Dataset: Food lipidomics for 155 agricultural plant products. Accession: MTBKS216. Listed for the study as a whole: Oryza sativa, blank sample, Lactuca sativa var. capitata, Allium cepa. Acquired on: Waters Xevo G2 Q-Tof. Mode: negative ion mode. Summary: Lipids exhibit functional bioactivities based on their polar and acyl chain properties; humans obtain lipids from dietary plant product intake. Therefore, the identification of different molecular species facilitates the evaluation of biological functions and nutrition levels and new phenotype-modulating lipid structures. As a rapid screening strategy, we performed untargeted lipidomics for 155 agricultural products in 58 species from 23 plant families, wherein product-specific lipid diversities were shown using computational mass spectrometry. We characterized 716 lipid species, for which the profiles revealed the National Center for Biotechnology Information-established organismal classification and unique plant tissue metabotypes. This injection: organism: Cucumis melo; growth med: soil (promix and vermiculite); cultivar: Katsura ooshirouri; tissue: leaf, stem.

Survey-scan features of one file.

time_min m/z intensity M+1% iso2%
4.71 670.450 3.1e2 - -
4.71 967.507 2.3e2 - -
4.72 872.565 2.3e2 - -
4.73 1046.518 3.0e2 - -
4.74 1001.540 7.2e2 - -
4.74 765.609 2.4e2 - -
4.74 1026.528 2.1e2 - -
4.76 967.533 4.9e2 - -
4.76 1063.508 2.7e2 - -
4.76 995.520 2.2e2 - -
4.77 1019.513 6.8e2 - -
4.77 199.806 5.6e2 - -
4.77 1031.541 4.2e2 - -
4.77 144.884 2.9e2 - -
4.77 255.824 2.7e2 - -
4.78 996.516 3.8e2 - -
4.78 1011.546 3.5e2 - -
4.78 994.698 2.9e2 - -
4.78 1045.532 2.7e2 - -
4.78 257.820 2.5e2 - -
4.78 1043.542 2.5e2 - -
4.81 801.538 4.9e2 - -
4.82 844.564 4.9e2 - -
4.82 992.510 4.6e2 - -
4.82 741.541 2.3e2 - -
4.83 795.571 2.4e2 47 -
4.83 805.587 2.3e2 - -
4.83 137.036 1.9e2 - -
4.83 951.650 3.5e2 - -
4.84 913.608 5.2e2 - -
4.84 693.459 4.1e2 - -
4.84 819.548 3.9e2 - -
4.84 1584.184 3.3e2 - -
4.84 134.895 2.7e2 - -
4.84 694.454 2.7e2 - -
4.84 695.467 2.5e2 - -
4.85 844.595 4.7e2 - -
4.85 803.577 4.4e2 - -
4.85 671.308 4.2e2 - -
4.86 817.570 5.8e2 - -
4.86 821.567 2.7e2 - -
4.87 608.399 6.9e2 - -
4.87 544.455 5.9e2 - -
4.87 1325.135 3.7e2 - -
4.88 195.812 5.8e2 - -
4.88 929.648 5.5e2 - -
4.88 299.202 4.9e2 - -
4.88 826.554 2.1e2 - -
4.88 106.043 2.1e2 - -
4.90 874.604 2.5e2 - -
4.90 804.564 4.2e2 - -
4.90 805.581 2.7e2 - -
4.90 847.584 3.6e2 - -
4.91 693.436 3.8e2 - -
4.91 123.057 3.2e2 - -
4.91 148.052 3.1e2 - -
4.91 824.539 2.6e2 - -
4.91 884.573 2.6e2 - -
4.91 814.563 2.4e2 - -
4.91 127.048 1.9e2 - -
4.91 841.571 6.9e2 - -
4.91 744.557 6.6e2 - -
4.91 745.546 4.2e2 - -
4.91 806.583 3.7e2 - -
4.91 999.522 3.6e2 - -
4.91 134.037 2.9e2 - -
4.91 107.025 2.2e2 - -
4.92 927.626 7.2e2 - -
4.92 322.711 3.6e2 - -
4.92 989.499 2.5e2 - -
4.92 566.279 2.3e2 - -
4.93 199.808 5.0e2 - -
4.93 134.040 3.2e2 - -
4.94 451.347 4.2e2 - -
4.94 507.444 3.1e2 - -
4.94 221.840 3.0e2 - -
4.94 989.511 2.6e2 - -
4.94 1000.507 3.8e2 - -
4.94 1175.773 2.3e2 - -
4.94 564.287 2.0e2 - -
4.95 777.625 5.7e2 - -
4.95 1011.553 4.0e2 - -
4.95 768.549 3.8e2 - -
4.95 695.460 3.0e2 - -
4.95 821.540 2.8e2 - -
4.95 691.427 2.6e2 - -
4.95 883.561 2.2e2 - -
4.95 958.618 2.2e2 - -
4.95 928.632 4.5e2 - -
4.95 954.520 3.4e2 - -
4.95 670.450 3.3e2 - -
4.96 381.375 4.2e2 - -
4.96 912.667 3.5e2 - -
4.96 821.563 2.7e2 - -
4.96 148.048 2.4e2 - -
4.96 988.492 4.0e2 - -
4.96 824.557 2.9e2 - -
4.96 1014.514 2.5e2 - -
4.97 142.881 4.0e2 - -
4.97 938.523 3.3e2 - -
